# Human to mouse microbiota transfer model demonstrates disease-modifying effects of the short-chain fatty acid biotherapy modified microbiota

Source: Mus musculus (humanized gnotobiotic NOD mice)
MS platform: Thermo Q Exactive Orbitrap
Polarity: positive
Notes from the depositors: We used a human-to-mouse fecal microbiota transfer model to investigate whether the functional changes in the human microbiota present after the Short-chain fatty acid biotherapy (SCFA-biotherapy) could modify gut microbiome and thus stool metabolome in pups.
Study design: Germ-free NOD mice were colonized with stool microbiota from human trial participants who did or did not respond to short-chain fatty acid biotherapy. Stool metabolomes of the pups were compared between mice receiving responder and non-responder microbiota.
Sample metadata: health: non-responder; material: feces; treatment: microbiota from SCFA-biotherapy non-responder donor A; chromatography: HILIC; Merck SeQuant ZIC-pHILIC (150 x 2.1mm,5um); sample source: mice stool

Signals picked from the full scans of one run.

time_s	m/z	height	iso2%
1293	330.1551	2.0e6	-
1293	303.2140	1.9e6	-
1293	303.1843	1.3e6	-
1293	280.1293	1.1e6	-
1294	311.1413	1.9e6	-
1294	377.1923	1.4e6	-
1294	419.2145	1.4e6	-
1294	363.1533	1.3e6	-
1295	274.1397	4.5e6	-
1295	345.1659	4.5e6	-
1295	328.1553	1.7e6	-
1295	259.1769	1.1e6	-
1295	391.1709	1.0e6	-
1296	343.1984	4.1e6	-
1296	393.1874	2.5e6	-
1296	406.1331	2.1e6	-
1297	329.1520	4.5e6	-
1297	164.1286	3.2e6	-
1297	303.1914	2.0e6	-
1297	303.1265	1.8e6	-
1297	307.1489	1.3e6	-
1298	238.1357	2.3e6	-
1298	454.2036	1.9e6	-
1298	379.1796	1.4e6	-
1300	162.0765	4.0e6	-
1300	122.0812	3.5e6	-
1300	252.1346	2.1e6	-
1300	211.1447	1.8e6	-
1300	325.1396	1.3e6	-
1300	167.1183	1.2e6	-
1301	276.1560	4.5e6	-
1301	423.1979	3.8e6	-
1301	354.1817	3.1e6	-
1301	181.1340	2.1e6	-
1301	511.2148	1.4e6	-
1301	409.1819	1.2e6	-
1301	144.1023	1.2e6	-
1301	192.6164	1.1e6	-
1304	254.1502	2.3e6	-
1304	270.1339	1.5e6	-
1304	332.1709	1.1e6	-
1306	117.1025	1.8e6	-
1307	266.1239	1.2e6	-
1308	260.1496	2.8e6	-
1309	152.0921	2.4e6	-
1311	214.1083	2.3e6	-
1312	318.1541	1.1e6	-
1313	97.9915	4.8e6	-
1313	453.1349	2.0e6	-
1314	154.0866	1.0e6	-
1315	220.1382	1.4e6	-
1316	141.0512	1.1e6	-
1320	327.1363	1.6e6	-
1322	319.1109	1.7e6	-
1323	345.1468	3.1e6	-
1323	189.1351	1.9e6	-
1323	159.1132	1.2e6	-
1324	422.1281	2.0e6	-
1324	135.0919	1.7e6	-
1324	271.1289	1.2e6	-
1326	439.1931	4.4e6	-
1327	379.1719	2.4e6	-
1327	337.1721	2.4e6	-
1327	275.1719	1.8e6	-
1329	226.0869	1.4e6	-
1329	147.1306	1.3e6	-
1329	147.0926	1.1e6	-
1330	247.1294	4.2e6	-
1330	191.0772	1.1e6	-
1332	129.1025	3.5e6	-
1332	148.1102	1.2e6	-
1333	191.1032	2.8e6	-
1333	288.0937	2.6e6	10
1333	358.2009	2.5e6	-
1333	304.1503	1.1e6	-
1334	169.0952	4.8e6	-
1335	155.1274	2.4e6	-
1336	147.1252	1.3e6	-
1340	201.1240	2.2e6	-
1345	241.1188	1.4e6	-
1367	165.1027	1.1e6	-
1381	235.1083	1.3e6	-
1388	146.1292	1.3e6	-
1389	292.1508	3.4e6	-
1397	97.9915	4.9e6	-
1401	175.0897	1.8e6	-
1403	175.1353	3.6e6	-
1403	116.0708	1.5e6	-
1407	158.0927	1.9e6	-
1407	130.0978	1.8e6	-
1408	176.1162	4.7e6	-
1408	219.1091	4.7e6	-
1409	197.1013	2.1e6	-
1409	349.2311	1.3e6	-
1410	177.1239	1.9e6	-
1411	386.2071	4.0e6	-
1411	175.1795	1.0e6	-
1412	175.1319	2.5e6	-
1412	175.1401	2.3e6	-
1414	175.1516	2.0e6	-
1415	175.0938	2.6e6	-
1428	232.1296	1.8e6	-
1436	173.1403	1.4e6	-
1441	115.0868	1.7e6	-
1460	310.1613	1.4e6	-
1480	202.1193	1.4e6	-
1523	161.0917	1.2e6	-
1539	97.9915	4.8e6	-
1576	212.0872	1.0e6	-
1586	97.9915	4.4e6	-
1624	234.0776	4.0e6	-
1625	317.1727	3.2e6	2
1626	183.0658	2.3e6	-
1626	277.1803	1.4e6	-
1626	104.0708	1.2e6	-
1627	165.0551	2.9e6	-
1627	161.0970	2.1e6	-
1627	196.9551	2.1e6	-
1627	221.1178	1.5e6	-
1627	294.2068	1.4e6	-
1627	312.2174	1.4e6	-
1627	203.1074	1.1e6	-
1628	102.0915	2.0e6	-
1628	296.2225	1.3e6	-
1629	274.9323	1.1e6	-
1630	171.1133	2.5e6	-
1637	349.2653	1.3e6	-
1643	340.3278	1.3e6	-
1644	194.1183	1.9e6	-
1644	100.0758	1.1e6	-
1645	340.2942	1.4e6	-
1645	192.1388	1.4e6	-
1645	256.1548	1.2e6	-
1645	254.1753	1.0e6	-
1646	114.0915	1.6e6	-
1646	272.2590	1.0e6	-
1647	228.1962	4.2e6	-
1647	223.0971	3.5e6	-
1647	278.2133	3.4e6	-
1647	144.1386	3.2e6	-
1647	222.1493	3.0e6	-
1647	220.1336	2.2e6	-
1647	209.1652	1.4e6	-
1647	343.2946	1.3e6	-
1647	238.1445	1.2e6	-
1647	253.1916	1.2e6	-
1647	393.3123	1.1e6	-
1647	401.2475	1.0e6	-
1647	158.1543	4.5e6	-
1647	279.1593	3.5e6	-
1647	177.0551	2.9e6	-
1647	360.1812	2.5e6	-
1647	343.1539	2.0e6	-
1647	217.1077	1.6e6	-
1647	234.1855	1.5e6	-
1647	238.1807	1.4e6	-
1647	275.1756	1.2e6	-
1647	316.1889	1.2e6	-
1647	304.2487	1.2e6	-
1647	212.1649	1.1e6	-
1647	199.1699	1.1e6	-
1647	295.2382	1.1e6	-
1648	149.0236	4.2e6	-
1648	172.1336	2.2e6	-
1648	172.1700	2.1e6	-
1648	119.0817	1.0e6	-
1649	497.3382	4.0e6	-
1649	400.2445	3.9e6	-
1649	383.2177	2.8e6	-
1649	453.2783	1.4e6	-
1649	207.1595	1.1e6	-
1650	228.2325	1.8e6	-
1651	453.4103	1.2e6	-
1651	340.1932	1.1e6	-
1652	498.3426	1.3e6	-
1654	405.1995	1.1e6	-
1654	208.1702	1.0e6	-
1655	123.0555	1.5e6	-
1660	225.1966	2.6e6	-
1662	340.3287	1.2e6	-
1663	340.1909	1.1e6	-
1665	180.1025	1.2e6	-
1669	198.0048	1.2e6	-
1685	340.1807	1.1e6	-
1697	340.2038	1.2e6	-
1703	351.2506	4.4e6	-
1703	331.2545	2.7e6	-
1703	227.6775	2.5e6	-
1703	340.2263	2.0e6	-
1705	85.0640	1.1e6	-
1706	331.7557	1.2e6	-
1707	277.2300	2.4e6	-
1708	701.4943	2.8e6	-
1708	351.7518	1.8e6	-
1708	475.3254	1.6e6	-
1708	112.0871	1.3e6	-
1710	340.3277	1.3e6	-
1715	122.0967	1.6e6	-
1754	151.0328	1.6e6	-
1787	119.0818	1.3e6	-
1787	103.0868	1.2e6	-
